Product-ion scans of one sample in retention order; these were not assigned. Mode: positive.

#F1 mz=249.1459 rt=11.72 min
strong (>30%): 249.147 217.120
medium (5-30%): 220.906 192.911 202.896 203.025 174.902 84.960
weak (<5%): 238.916 234.923 221.033 220.986 204.989 205.985

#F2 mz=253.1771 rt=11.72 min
strong (>30%): 221.151
medium (5-30%): 224.938 206.928 238.944 84.960 98.984 90.976 208.977 222.154 188.919
weak (<5%): 221.200 160.923 220.938 178.933

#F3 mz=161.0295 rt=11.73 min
strong (>30%): 115.015 129.030 127.035
medium (5-30%): 133.025 132.959 96.938 146.972 113.019 147.041 114.948 147.016 159.013 119.016

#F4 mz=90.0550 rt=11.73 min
strong (>30%): 72.081
medium (5-30%): 90.055

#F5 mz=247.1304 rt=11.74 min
strong (>30%): 247.129 232.928 84.959
medium (5-30%): 158.928 219.024 204.934 182.902 233.045 176.937 184.911 200.950 189.017 186.926 218.956

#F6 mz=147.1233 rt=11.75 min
strong (>30%): 88.075
medium (5-30%): 105.073 130.087 84.960 115.051 102.054 119.087

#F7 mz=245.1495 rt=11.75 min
strong (>30%): 245.150 183.912
medium (5-30%): 217.953 201.922 231.969 157.097 213.959 199.943 203.938 198.985 231.049
weak (<5%): 219.933 227.182 84.960

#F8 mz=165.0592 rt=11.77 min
strong (>30%): 84.960
medium (5-30%): 102.970 120.020 106.964 104.948 121.016 116.986 134.996
weak (<5%): 120.981

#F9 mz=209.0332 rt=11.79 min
strong (>30%): 84.960
medium (5-30%): 162.996 102.970 144.990 177.008
weak (<5%): 98.987

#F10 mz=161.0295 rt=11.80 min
strong (>30%): 115.014 129.030 127.035
medium (5-30%): 133.025 96.938 132.958 146.972 113.019 147.041 114.949 147.016 159.014 119.017

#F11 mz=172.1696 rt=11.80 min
strong (>30%): 159.013
medium (5-30%): 158.017 130.982 116.966 96.963 172.170 144.997 156.997
weak (<5%): 80.945

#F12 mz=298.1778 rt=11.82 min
strong (>30%): 284.153
medium (5-30%): 298.175 266.141 84.960 269.909 253.865 237.907 282.137 283.917 252.896 270.907
weak (<5%): 264.128

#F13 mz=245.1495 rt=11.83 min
strong (>30%): 245.150 183.912
medium (5-30%): 217.074 217.954 201.923 235.085 231.970 199.943 157.097 213.959 203.938
weak (<5%): 198.987 231.047 219.933

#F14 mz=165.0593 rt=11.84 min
strong (>30%): 84.960
medium (5-30%): 102.970 120.020 106.964 104.948 134.996 116.986 121.016 120.981

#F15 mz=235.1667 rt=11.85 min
strong (>30%): 235.170 207.054
medium (5-30%): 163.028 189.044 100.991 119.002 145.018 84.960 179.109
weak (<5%): 181.040 57.070 225.066 221.029 221.072

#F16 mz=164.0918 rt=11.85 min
strong (>30%): 104.963 119.019 99.935 117.946 88.968 132.958
medium (5-30%): 101.008 150.969 90.948 72.937 74.953 122.974 131.962 118.943

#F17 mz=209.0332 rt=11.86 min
strong (>30%): 84.960
medium (5-30%): 162.997 102.970 144.990 177.008
weak (<5%): 181.004 98.987 120.981

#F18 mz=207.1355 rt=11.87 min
strong (>30%): 207.137 160.960 98.960 178.957 84.960 192.969 142.950 146.967
medium (5-30%): 164.978 165.008 99.961 146.995 128.957 193.972

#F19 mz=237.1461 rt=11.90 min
strong (>30%): 237.149
medium (5-30%): 222.974 190.998 208.962 192.966 90.976 205.013 84.960 190.953 204.967 163.002
weak (<5%): 174.954 206.980 172.987

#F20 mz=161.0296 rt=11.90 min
strong (>30%): 115.014 129.030 127.035
medium (5-30%): 133.025 96.938 113.019 132.959 146.972 147.041 114.949 147.016 119.016 159.013

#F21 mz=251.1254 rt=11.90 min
strong (>30%): 251.125 206.980 236.991 98.984 205.010 218.981
medium (5-30%): 188.969 192.965 219.051 220.995 84.960 204.969 207.980 222.977

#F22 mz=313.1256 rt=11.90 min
strong (>30%): 111.005 313.125 123.042
medium (5-30%): 84.960 281.106 239.087 299.119 285.162 244.887 192.119 248.899 77.040 168.083

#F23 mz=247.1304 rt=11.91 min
strong (>30%): 247.127 232.927
medium (5-30%): 158.927 84.960 204.934 233.042 219.090 219.025 176.939 182.902 184.911 186.924 189.016 200.943

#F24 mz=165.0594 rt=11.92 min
strong (>30%): 84.960
medium (5-30%): 120.020 102.970 104.948 106.964 121.016 116.986 134.996
weak (<5%): 120.981

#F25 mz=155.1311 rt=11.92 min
strong (>30%): 113.019 141.014
medium (5-30%): 108.959 60.081 106.944 127.035 99.003 123.003 95.008

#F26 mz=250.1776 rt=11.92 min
strong (>30%): 250.181 206.980
medium (5-30%): 236.992 98.984 188.968 205.009 218.979 218.123 205.985
weak (<5%): 192.964 84.959 220.995 219.052 177.049

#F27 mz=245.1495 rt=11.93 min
strong (>30%): 245.150 183.912
medium (5-30%): 217.954 201.922 157.097 231.970 213.959 199.943 203.938
weak (<5%): 198.990 231.051 219.931 84.960 217.033

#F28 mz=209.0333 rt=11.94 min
strong (>30%): 84.960
medium (5-30%): 162.996 102.970 144.990 177.007
weak (<5%): 120.981

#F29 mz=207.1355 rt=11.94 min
strong (>30%): 160.960 98.959 207.136 84.959 178.957 192.969 142.950
medium (5-30%): 146.968 164.977 165.007 179.955 193.973 146.996 99.961

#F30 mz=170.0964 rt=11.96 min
strong (>30%): 157.018 170.098
medium (5-30%): 88.952 128.986 114.971 74.931 89.071 143.002 108.941 110.956 155.001 124.969
weak (<5%): 106.961 78.949

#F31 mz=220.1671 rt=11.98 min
strong (>30%): 90.977
medium (5-30%): 84.960 206.012 192.986 106.087 207.011 175.028 118.087 207.054
weak (<5%): 102.970 206.930 160.923 174.997 191.983

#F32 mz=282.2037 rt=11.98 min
strong (>30%): 250.178 282.206
medium (5-30%): 119.086 219.175 236.921 84.959 254.936 251.180
weak (<5%): 165.049 229.102

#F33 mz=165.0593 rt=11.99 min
strong (>30%): 84.960
medium (5-30%): 120.020 102.970 106.964 104.948 121.016 134.996 116.986 120.981

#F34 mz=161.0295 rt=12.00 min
strong (>30%): 115.015 129.030 127.035
medium (5-30%): 133.025 132.959 146.972 113.019 96.938 147.041 114.948 147.016 119.017 159.013

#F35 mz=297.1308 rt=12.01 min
strong (>30%): 297.132
medium (5-30%): 84.960 268.911 250.900 253.866 269.908 271.876 194.911 176.902 251.902 224.921
weak (<5%): 237.909 240.910 107.880

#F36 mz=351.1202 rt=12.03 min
strong (>30%): 351.122
medium (5-30%): 322.909 218.868 90.976 165.048 279.065 206.929
weak (<5%): 276.876 308.892 220.884 258.865 274.980 94.874 240.848

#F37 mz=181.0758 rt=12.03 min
strong (>30%): 105.033
medium (5-30%): 86.955 84.960 104.963 86.965 136.989
weak (<5%): 122.974 118.978 150.969

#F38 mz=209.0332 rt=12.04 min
strong (>30%): 84.960
medium (5-30%): 162.997 102.970 144.990
weak (<5%): 177.009 98.987

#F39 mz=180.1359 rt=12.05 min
strong (>30%): 84.960
medium (5-30%): 102.970 134.996 116.986
weak (<5%): 120.981

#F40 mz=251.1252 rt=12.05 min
strong (>30%): 206.979 251.122 236.990 205.120 98.984 205.010 218.982
medium (5-30%): 188.969 84.960 192.964 219.052 220.997 219.130 174.994

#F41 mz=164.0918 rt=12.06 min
strong (>30%): 104.963 119.019 99.935 117.946 88.968 132.958
medium (5-30%): 101.008 150.969 72.937 90.948 74.953 131.962 118.943 122.974

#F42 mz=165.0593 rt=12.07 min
strong (>30%): 84.960
medium (5-30%): 120.020 104.948 102.970 106.964 121.016 134.996 116.986 120.981

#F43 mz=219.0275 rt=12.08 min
strong (>30%): 205.011
medium (5-30%): 190.995 175.001 187.000 84.960 177.090 141.000 203.142

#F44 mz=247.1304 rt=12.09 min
strong (>30%): 247.127 232.928
medium (5-30%): 158.927 84.960 219.024 204.934 182.901 233.045 176.938 200.948 189.015 219.088 186.924 184.912

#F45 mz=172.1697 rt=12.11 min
strong (>30%): 159.013
medium (5-30%): 158.017 96.963 130.982 144.997 80.945 156.997 116.966

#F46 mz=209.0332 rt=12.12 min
strong (>30%): 84.960
medium (5-30%): 162.996 102.970 144.990 177.008
weak (<5%): 98.987

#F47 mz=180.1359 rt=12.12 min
strong (>30%): 84.960
medium (5-30%): 102.970 134.996 116.986
weak (<5%): 120.981

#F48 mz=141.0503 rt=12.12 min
strong (>30%): 127.035 113.019
medium (5-30%): 96.963 95.009 99.003 82.947
weak (<5%): 123.056 125.038

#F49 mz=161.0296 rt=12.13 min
strong (>30%): 115.014 129.030 127.035
medium (5-30%): 133.025 132.958 113.019 96.938 147.041 146.972 114.948 147.016 119.016 159.013
weak (<5%): 97.004

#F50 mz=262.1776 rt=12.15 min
strong (>30%): 84.960 216.950 234.961 192.911 248.902
medium (5-30%): 174.901 248.971 220.908 206.086 205.936 238.916 237.916 191.914 114.872

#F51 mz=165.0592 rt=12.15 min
strong (>30%): 84.960
medium (5-30%): 120.020 102.970 104.948 106.964 121.016 134.996 116.986
weak (<5%): 120.981

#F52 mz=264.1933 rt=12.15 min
strong (>30%): 264.194
medium (5-30%): 232.929 220.995 84.960
weak (<5%): 202.986 250.941 251.009 249.965 217.954 235.964 218.946 219.027 236.960 232.996

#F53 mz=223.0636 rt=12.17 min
strong (>30%): 223.063
medium (5-30%): 207.032 209.011 145.967 177.964 163.977 149.024 163.028 191.024
weak (<5%): 73.046 84.959 149.961 159.982 177.997

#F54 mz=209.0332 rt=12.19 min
strong (>30%): 84.960
medium (5-30%): 162.996 102.970 144.990 193.122 98.987

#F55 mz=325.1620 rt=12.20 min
strong (>30%): 297.031 325.157 315.042
medium (5-30%): 299.011 148.995 298.031 279.022 56.965 311.047 167.004 130.983 293.174 280.999 317.021

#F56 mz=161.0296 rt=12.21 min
strong (>30%): 115.015 129.030 127.035
medium (5-30%): 133.025 132.958 96.938 113.019 147.040 146.973 114.948 147.016 119.017 159.013

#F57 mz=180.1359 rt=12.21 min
strong (>30%): 84.960
medium (5-30%): 102.970 134.996 116.986
weak (<5%): 120.981

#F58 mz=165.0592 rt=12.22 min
strong (>30%): 84.960
medium (5-30%): 120.020 104.948 106.964 102.970 121.017 134.996 116.986 120.981

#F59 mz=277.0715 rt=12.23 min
strong (>30%): 277.074
medium (5-30%): 262.928 248.934 259.271 84.959 231.054 88.075
weak (<5%): 249.932 257.265 165.047 263.939 262.987 90.080 108.091

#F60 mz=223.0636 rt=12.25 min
strong (>30%): 223.063
medium (5-30%): 207.032 209.012 145.966 177.967 84.960
weak (<5%): 149.023 163.028 163.976 127.956 191.026 162.995 191.106 208.033

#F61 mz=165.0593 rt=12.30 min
strong (>30%): 84.960
medium (5-30%): 120.020 104.948 106.964 102.970 121.016 116.986 134.996 120.981

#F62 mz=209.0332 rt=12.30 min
strong (>30%): 84.960
medium (5-30%): 162.996 102.970 144.990 177.007 98.986
weak (<5%): 100.958

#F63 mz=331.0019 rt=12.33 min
strong (>30%): 98.984
medium (5-30%): 176.989 174.992

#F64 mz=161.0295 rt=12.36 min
strong (>30%): 115.015 129.030 127.035
medium (5-30%): 133.025 113.019 96.938 146.973 132.958 147.041 114.949 147.016 119.016
weak (<5%): 159.014 97.004

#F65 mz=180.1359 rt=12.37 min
strong (>30%): 84.960
medium (5-30%): 102.970 134.996 116.986
weak (<5%): 120.981

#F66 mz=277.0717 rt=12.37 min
strong (>30%): 277.072
weak (<5%): 231.055 165.048 262.928 84.959 235.167 262.986 245.153 248.939 249.941 149.024 220.906 249.062 179.108

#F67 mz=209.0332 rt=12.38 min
strong (>30%): 84.960
medium (5-30%): 162.996 102.970 144.985 144.989 177.007
weak (<5%): 98.986

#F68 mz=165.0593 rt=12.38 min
strong (>30%): 84.960
medium (5-30%): 120.020 104.948 106.964 102.970 121.016 116.986 134.996 120.981

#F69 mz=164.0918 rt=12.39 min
strong (>30%): 104.963 119.019 99.935 117.946 88.968 101.008 132.958
medium (5-30%): 150.969 90.948 72.937 74.953 131.961 118.942 122.974

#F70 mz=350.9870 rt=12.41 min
strong (>30%): 350.987
medium (5-30%): 274.978 322.919 218.866 90.976 272.980 139.015 282.902 276.869 220.882 258.863
weak (<5%): 202.873 215.023 75.077

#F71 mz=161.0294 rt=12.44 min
strong (>30%): 115.014 129.030 127.034
medium (5-30%): 133.025 132.958 96.938 113.019 146.973 147.041 114.948 147.015 119.017 159.013
weak (<5%): 97.004

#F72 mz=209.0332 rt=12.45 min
strong (>30%): 84.960
medium (5-30%): 162.996 102.970 144.985
weak (<5%): 177.008 98.986

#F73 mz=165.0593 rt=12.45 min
strong (>30%): 84.960
medium (5-30%): 120.020 104.948 102.970 106.964 121.016 134.996 116.986 120.981
weak (<5%): 138.030 91.939 105.965 152.968

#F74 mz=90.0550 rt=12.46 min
strong (>30%): 72.081 90.054

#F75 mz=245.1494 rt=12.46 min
strong (>30%): 245.151
medium (5-30%): 183.912 217.954 201.922 157.097 189.048 231.969 199.943 213.958 203.937
weak (<5%): 231.049 219.933 198.986 204.073

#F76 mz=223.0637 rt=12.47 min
strong (>30%): 223.062
medium (5-30%): 207.032 209.011 177.966 145.966 84.960 163.027
weak (<5%): 217.113 127.955 163.977 73.047 57.070 149.024 191.104

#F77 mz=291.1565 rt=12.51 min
strong (>30%): 291.155
medium (5-30%): 176.080
weak (<5%): 137.057 84.960 243.249 231.093 277.921 261.888 248.942 245.068 244.926 276.939 259.123 88.021

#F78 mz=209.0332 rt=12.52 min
strong (>30%): 84.960
medium (5-30%): 162.997 102.970 144.990
weak (<5%): 177.011 98.987

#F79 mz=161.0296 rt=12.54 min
strong (>30%): 115.014 129.030 127.035
medium (5-30%): 133.025 113.019 96.938 132.958 147.041 146.973 114.948 147.015 119.017
weak (<5%): 97.004 159.013

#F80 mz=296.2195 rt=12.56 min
strong (>30%): 264.193 296.217
medium (5-30%): 144.997 265.197
weak (<5%): 283.101

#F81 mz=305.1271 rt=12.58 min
strong (>30%): 231.090 213.079 259.084 84.960
medium (5-30%): 241.074 55.935 56.965 90.948 72.937 198.070 195.069 249.101 104.963 260.074

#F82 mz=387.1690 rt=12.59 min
strong (>30%): 355.140 203.023 373.150 185.012
medium (5-30%): 387.165 221.033 245.106 369.193 167.002 227.097 263.117
weak (<5%): 217.038

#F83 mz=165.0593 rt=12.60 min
strong (>30%): 84.960
medium (5-30%): 120.020 106.964 104.948 102.970 121.016 116.986 134.997
weak (<5%): 120.981 152.969 91.939 138.031

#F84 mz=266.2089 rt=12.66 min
strong (>30%): 237.907 206.927 84.960 224.935 251.924 160.097
medium (5-30%): 238.955 220.946 235.170 158.906 219.904 203.988 252.008 176.917

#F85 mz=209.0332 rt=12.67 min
strong (>30%): 84.960
medium (5-30%): 162.996 102.970 144.985 177.008
weak (<5%): 98.986

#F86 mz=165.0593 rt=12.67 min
strong (>30%): 84.960
medium (5-30%): 120.020 104.948 95.049 106.964 102.970 121.015 116.986 134.996 149.060 120.981 91.939
weak (<5%): 138.030 152.970

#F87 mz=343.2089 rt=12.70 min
strong (>30%): 343.209 297.064 84.960
medium (5-30%): 241.038 315.884 311.074 315.075 149.060 279.053 102.971 259.050 329.898 297.875
weak (<5%): 298.066

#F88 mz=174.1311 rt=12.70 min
strong (>30%): 174.129 160.014
medium (5-30%): 161.010 98.959 132.082 118.068 160.963
weak (<5%): 159.015 131.982 114.964 142.949 157.999 117.966 145.998

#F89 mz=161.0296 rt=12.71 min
strong (>30%): 115.015 129.030 127.035
medium (5-30%): 133.025 113.019 132.958 146.973 96.938 147.041 147.016 114.949 119.017

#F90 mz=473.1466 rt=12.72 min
strong (>30%): 473.142
medium (5-30%): 409.174 417.079
weak (<5%): 205.022 416.471 266.976 222.000 138.072

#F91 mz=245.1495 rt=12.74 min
strong (>30%): 245.150
medium (5-30%): 183.912 217.954 157.097 201.922 231.970 213.959 199.942 203.938
weak (<5%): 231.048 198.983 84.959 219.934 185.927

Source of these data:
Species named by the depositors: Mus musculus
Instrument: Q Exactive HF
Study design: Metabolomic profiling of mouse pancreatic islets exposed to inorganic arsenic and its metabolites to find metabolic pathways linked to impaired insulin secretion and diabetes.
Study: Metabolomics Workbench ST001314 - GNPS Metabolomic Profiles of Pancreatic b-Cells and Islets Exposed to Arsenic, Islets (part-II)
